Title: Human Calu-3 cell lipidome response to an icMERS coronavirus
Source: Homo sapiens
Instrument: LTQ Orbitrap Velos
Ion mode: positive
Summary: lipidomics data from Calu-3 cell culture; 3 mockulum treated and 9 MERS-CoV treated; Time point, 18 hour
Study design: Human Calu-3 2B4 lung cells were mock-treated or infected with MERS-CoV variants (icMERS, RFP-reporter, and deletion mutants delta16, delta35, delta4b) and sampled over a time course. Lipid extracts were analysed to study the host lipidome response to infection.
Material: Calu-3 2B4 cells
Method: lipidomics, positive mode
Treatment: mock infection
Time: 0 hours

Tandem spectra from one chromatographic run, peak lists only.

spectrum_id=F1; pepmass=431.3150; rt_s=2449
m/e,Int.
422.7998,54
415.3864,120
414.3145,205
413.4233,423
404.1061,48
395.2188,59
387.2770,33
375.2825,303
373.1675,72
371.2308,49
365.4446,33
349.2982,68
348.4070,36
347.1045,53
345.9426,36
344.1039,54
343.0951,167
333.3679,38
327.3311,45
320.9429,999
318.9415,423
307.2054,244
302.3544,34
291.8934,35
291.1673,87
289.2156,345
288.3438,64
275.1874,82
273.1146,406
211.0477,42
149.0238,61
141.0057,383
127.0508,34
125.1155,495
99.0983,53
85.1182,73
$$$$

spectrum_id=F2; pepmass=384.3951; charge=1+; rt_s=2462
m/e,Int.
366.3722,999
323.3303,396
310.3096,410
268.8727,32
253.7514,25
136.8333,29
128.9538,31
117.0214,24
103.0752,96
$$$$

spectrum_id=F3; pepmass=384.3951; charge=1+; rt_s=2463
m/e,Int.
367.3771,30
366.3742,999
323.3242,108
310.3774,47
$$$$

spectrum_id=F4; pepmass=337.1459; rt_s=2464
m/e,Int.
312.1198,189
301.3748,999
297.1035,119
295.2000,214
279.2361,670
277.3361,929
265.8742,69
263.2469,632
253.2741,264
251.9770,293
235.1839,171
225.1910,113
221.2247,144
211.2156,321
207.2309,220
197.0645,129
193.1635,402
189.2348,125
187.2021,76
185.2191,163
179.2077,488
167.0920,83
165.1465,508
151.1958,74
141.1109,80
139.1115,139
137.1212,397
135.1116,226
133.1392,69
128.9291,338
125.1199,423
112.0930,72
109.1356,285
97.1128,151
95.0712,368
81.0546,181
$$$$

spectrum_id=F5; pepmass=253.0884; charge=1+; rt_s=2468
m/e,Int.
244.2072,32
236.1756,146
235.2049,999
225.2183,46
217.1965,297
212.1952,35
210.9717,660
209.1328,79
207.1740,126
197.2356,57
196.1374,91
195.0854,201
193.0132,325
189.1707,42
179.2281,47
173.1659,23
169.0669,114
161.0575,26
153.1458,24
151.1182,28
147.1437,23
139.1786,22
137.9569,41
137.0357,22
133.1259,53
128.9573,48
127.0076,27
125.1666,30
123.1140,51
109.1031,38
99.0725,23
97.0871,55
95.0546,41
84.9793,35
83.1120,21
59.0687,66
$$$$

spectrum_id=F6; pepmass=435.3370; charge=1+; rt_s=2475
m/e,Int.
418.3693,285
417.4798,999
393.4480,71
379.2983,93
378.3457,126
377.4269,335
373.2119,92
365.4164,87
363.2852,64
353.2791,101
333.3816,72
325.1086,138
323.1158,330
320.9895,295
309.3485,387
308.2375,339
307.3567,140
295.2484,519
294.3573,270
293.2147,66
291.1926,349
290.1863,379
289.2303,72
277.1851,655
276.2025,711
275.0350,210
259.2627,87
151.0329,69
149.1135,78
143.0713,105
142.1212,565
141.0569,780
128.1125,473
127.1190,621
99.0187,214
86.0934,207
$$$$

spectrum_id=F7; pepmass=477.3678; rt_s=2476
m/e,Int.
469.0058,145
460.3636,289
459.4510,999
457.7927,61
450.9429,42
449.5431,75
448.5072,86
443.4963,65
441.4615,88
435.9323,69
435.2503,37
432.3679,49
421.5121,36
419.2964,124
418.2160,37
417.1619,120
416.2495,35
403.3166,41
399.2874,27
393.0741,95
392.0264,59
391.0703,64
389.9752,46
379.3651,31
337.3049,53
333.2943,30
329.2009,32
327.1618,28
321.3362,55
318.3537,31
307.2591,50
303.2954,30
297.3638,45
247.1740,64
178.0867,27
169.1663,28
$$$$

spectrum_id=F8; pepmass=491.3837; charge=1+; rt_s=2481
m/e,Int.
483.2094,37
474.4883,108
473.4452,999
463.5195,31
461.2216,50
449.3697,89
446.4872,88
445.4980,43
443.1877,23
435.2967,64
434.3186,31
433.4594,160
432.0139,97
431.2684,291
429.3039,69
417.4350,86
409.2197,35
406.8931,32
406.0460,32
403.3649,27
392.3727,27
387.1221,23
377.2926,22
363.8406,69
361.2906,113
351.1168,43
337.3483,43
319.2962,22
307.2722,23
244.2251,26
223.9443,29
191.2046,69
185.0530,28
170.9331,29
167.1049,23
151.1768,39
$$$$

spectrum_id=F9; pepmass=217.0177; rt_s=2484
m/e,Int.
215.0849,63
199.0515,735
189.1733,49
175.9845,58
175.1122,75
173.0543,709
161.0909,110
156.9964,658
155.0317,999
153.0182,35
147.1870,35
129.9521,39
115.1293,38
114.0838,46
110.9999,83
99.0966,41
72.0942,24
$$$$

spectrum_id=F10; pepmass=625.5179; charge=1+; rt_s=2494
m/e,Int.
609.4187,31
608.2301,76
607.5295,131
581.4080,22
580.5758,24
567.4581,36
565.4917,40
421.2139,32
370.2845,22
369.2539,44
367.2469,22
341.3607,37
340.2769,55
339.2464,999
314.3482,20
313.1119,27
269.2747,82
241.1977,25
213.1815,24
203.1164,65
175.0089,33
171.1303,41
169.1474,30
135.0176,25
128.9940,24
$$$$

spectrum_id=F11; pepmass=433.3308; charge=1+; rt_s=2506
m/e,Int.
415.3224,25
321.0188,31
307.2051,379
293.1758,394
289.7063,26
289.0898,999
275.1204,729
274.0583,39
148.9959,70
141.0627,817
127.0323,739
99.0423,178
85.0870,401
$$$$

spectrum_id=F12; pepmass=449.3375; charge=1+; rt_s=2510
m/e,Int.
440.5118,119
433.2260,256
432.2254,377
431.3370,999
421.6996,61
413.2835,97
408.4016,52
403.3840,49
392.0884,82
391.1838,94
390.2849,57
389.1263,101
387.3403,48
383.3775,153
375.3091,89
367.3267,43
364.1837,50
349.3335,74
331.3074,66
329.1488,72
324.3710,48
321.2699,44
313.3739,64
291.3376,116
276.1616,69
245.1394,42
227.9825,52
221.1721,67
193.1824,56
181.0278,51
142.1185,73
141.1711,44
124.9883,58
122.9952,88
109.1461,57
85.0845,68
$$$$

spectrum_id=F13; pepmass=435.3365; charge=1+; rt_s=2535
m/e,Int.
418.4063,191
417.4911,845
405.3973,54
399.4131,65
379.3499,88
377.4427,267
375.3580,80
369.4313,80
361.1521,57
351.0776,82
335.3185,59
325.0421,162
322.9539,299
321.0493,107
309.2265,205
308.2152,216
295.2202,94
294.1564,233
293.2573,58
291.1643,999
290.1289,710
289.0965,333
277.1111,586
276.2122,623
275.1796,218
211.0000,79
179.1013,59
149.0099,168
143.1455,153
142.0779,526
141.0227,503
129.1001,63
128.0649,479
127.0027,873
100.1354,94
85.1210,495
$$$$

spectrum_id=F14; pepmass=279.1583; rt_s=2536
m/e,Int.
279.1608,877
263.1922,28
262.2710,47
261.1803,241
243.1751,37
238.0187,23
237.0521,23
233.1332,33
223.1841,31
221.0650,45
219.1982,31
205.0099,999
173.0994,24
172.1022,33
166.9342,109
163.1381,31
148.9693,245
123.0964,34
109.0576,24
94.9529,22
$$$$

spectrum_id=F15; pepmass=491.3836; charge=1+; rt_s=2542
m/e,Int.
483.0895,133
474.4280,99
473.4315,999
463.6800,25
461.4000,36
455.8288,62
450.1653,45
446.7286,77
445.3725,117
444.2862,23
433.4328,162
431.3749,176
430.1800,21
429.0168,47
417.4581,34
414.2681,21
407.2265,26
405.8313,47
403.4193,87
401.2654,23
395.4871,23
389.4225,25
376.0390,26
371.3492,30
365.3741,39
360.3669,27
355.4243,30
284.1265,23
278.3257,21
247.2287,31
152.8559,35
151.0898,38
139.0297,34
137.1613,26
125.0188,36
123.0359,41
$$$$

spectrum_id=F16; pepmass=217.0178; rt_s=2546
m/e,Int.
200.1643,109
199.0447,651
175.9658,74
173.8938,23
173.0735,999
159.0384,22
158.1661,48
157.0172,675
155.0667,760
147.1614,22
133.1641,22
130.0251,38
121.0274,22
114.0954,72
111.0805,82
105.0065,23
83.1124,29
$$$$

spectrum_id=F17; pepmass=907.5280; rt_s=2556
m/e,Int.
665.6266,49
648.6196,37
647.5676,999
625.6282,136
282.9812,219
$$$$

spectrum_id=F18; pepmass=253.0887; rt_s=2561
m/e,Int.
237.1259,35
236.1225,118
235.1979,999
217.2058,196
211.0655,645
209.1524,48
207.0724,79
197.1564,46
196.1602,77
195.0388,230
194.1637,26
192.9916,617
180.2012,28
179.0840,25
176.9682,54
174.9967,131
171.0240,77
170.0377,21
168.9579,89
161.0753,42
150.9863,62
139.1667,21
137.1671,28
133.1479,41
128.8870,25
125.0253,48
123.0227,44
114.0168,70
109.0933,23
95.0365,29
59.0678,43
$$$$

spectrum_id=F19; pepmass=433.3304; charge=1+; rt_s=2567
m/e,Int.
415.4677,23
320.9669,31
307.1404,219
293.1553,208
289.0674,938
275.0588,999
166.9564,21
148.9582,116
141.0356,789
127.0097,673
99.0969,165
85.0439,380
$$$$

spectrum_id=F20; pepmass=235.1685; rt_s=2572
m/e,Int.
219.0703,46
217.1657,999
208.0348,23
194.1973,60
192.9613,643
189.0294,147
180.1750,26
179.0921,650
177.0516,68
175.2086,137
173.1125,57
149.0229,36
141.0815,116
135.0947,73
133.0714,85
129.0934,27
125.0999,36
123.1360,42
121.0186,26
112.9771,74
107.0676,22
$$$$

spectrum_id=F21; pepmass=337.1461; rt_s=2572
m/e,Int.
279.0929,999
260.0600,277
223.2250,346
193.1258,315
192.0034,275
188.2076,325
179.0532,277
162.0099,292
154.8477,356
153.9656,315
128.9519,374
109.1013,648
107.9030,287
95.0852,617
$$$$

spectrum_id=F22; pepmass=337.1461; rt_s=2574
m/e,Int.
319.2851,999
301.2216,378
296.3367,115
295.2672,126
294.2090,100
291.1316,59
281.1315,105
279.0831,362
277.1771,258
263.3149,120
251.1744,63
249.1426,88
245.2228,120
239.1321,50
235.2655,78
221.0954,58
209.0953,86
198.9724,45
193.1587,221
181.2045,63
179.1546,51
175.1778,51
168.9772,91
161.1247,127
153.1111,71
151.0880,106
145.0556,72
137.0322,69
134.9727,81
125.0357,138
124.0012,64
123.1556,96
121.1241,85
109.0509,212
95.0319,141
85.0056,119
$$$$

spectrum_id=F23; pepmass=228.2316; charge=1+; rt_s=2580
m/e,Int.
210.2026,999
192.0766,537
185.0974,141
184.0179,68
183.2064,51
181.1096,83
167.9643,131
167.0116,70
166.1166,72
165.0480,88
155.1535,56
144.1452,275
139.1324,99
129.0065,96
128.0528,980
126.0630,31
125.1327,32
116.9433,46
114.0793,325
110.0677,89
102.1261,115
100.0604,164
99.1330,142
94.8598,138
88.0722,131
$$$$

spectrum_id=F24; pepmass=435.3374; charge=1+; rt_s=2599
m/e,Int.
418.4755,70
417.3751,999
399.2722,87
377.3771,248
375.3158,70
361.2525,53
331.3337,66
325.0497,40
324.1686,91
322.8959,313
320.9923,131
309.2330,70
305.3706,41
295.1601,94
294.2524,76
291.1907,438
290.1280,274
289.1739,187
283.0948,46
277.1609,481
276.1210,571
275.1974,347
273.2047,65
205.0377,45
165.0637,39
150.9083,90
149.9923,72
148.9905,53
143.1009,59
142.1359,191
141.0914,316
129.0609,82
128.0350,197
127.0366,322
86.1174,44
85.0862,183
$$$$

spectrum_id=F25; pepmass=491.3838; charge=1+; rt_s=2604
m/e,Int.
482.9430,203
474.4135,218
473.4868,999
463.2627,61
456.3606,90
449.4249,36
447.3704,39
446.4701,168
445.7613,88
441.6626,75
433.3047,73
432.3222,27
431.3982,235
428.3970,51
417.3316,28
413.4216,34
409.3558,93
407.3456,65
403.2380,53
397.0286,35
388.3683,35
376.3499,121
375.3160,66
367.8362,59
348.7538,38
344.3548,31
337.1851,65
322.7518,41
319.1623,77
307.2047,38
293.2339,36
271.0655,39
270.3053,66
227.1863,34
217.1389,45
151.1390,48
$$$$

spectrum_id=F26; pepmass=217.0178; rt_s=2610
m/e,Int.
199.1624,999
188.2285,44
176.0421,55
175.0656,105
173.0425,495
161.0740,60
157.0873,521
155.0015,745
147.1069,48
132.9411,20
129.9619,75
114.1377,38
110.9205,110
82.9878,23
$$$$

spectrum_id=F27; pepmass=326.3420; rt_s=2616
m/e,Int.
318.2883,46
309.1871,178
308.3229,387
291.3460,44
285.0235,56
280.1405,51
267.1216,191
266.1409,184
265.2692,61
253.2650,61
251.0112,999
249.2105,78
239.1682,34
164.8769,35
$$$$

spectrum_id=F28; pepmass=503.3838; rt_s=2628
m/e,Int.
495.2829,116
488.6591,332
486.3318,972
485.3974,999
480.9495,58
475.5083,66
473.3514,97
469.3556,84
461.2955,179
460.2798,173
457.4901,68
456.4544,81
447.2582,113
446.0618,64
445.3688,240
440.4874,100
423.4449,108
421.0244,74
417.8018,124
399.2941,104
360.7650,79
359.2700,110
355.3279,109
329.8393,78
321.2973,63
319.3844,71
313.0387,98
311.1887,127
299.0941,70
288.0888,68
281.0503,187
265.0072,84
243.2151,84
221.1021,85
206.8279,90
205.0732,58
$$$$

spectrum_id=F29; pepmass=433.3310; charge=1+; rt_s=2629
m/e,Int.
415.5051,25
320.9286,22
307.2032,121
293.1617,120
289.1237,999
288.0846,49
275.0948,988
273.8390,21
148.9730,198
141.0339,550
127.0299,465
99.0711,129
85.0487,248
$$$$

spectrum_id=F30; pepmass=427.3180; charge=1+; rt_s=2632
m/e,Int.
427.3192,999
400.4428,47
335.6655,52
331.0978,50
185.1169,91
129.0538,128
128.9535,96
111.0438,203
101.0598,74
96.9578,45
$$$$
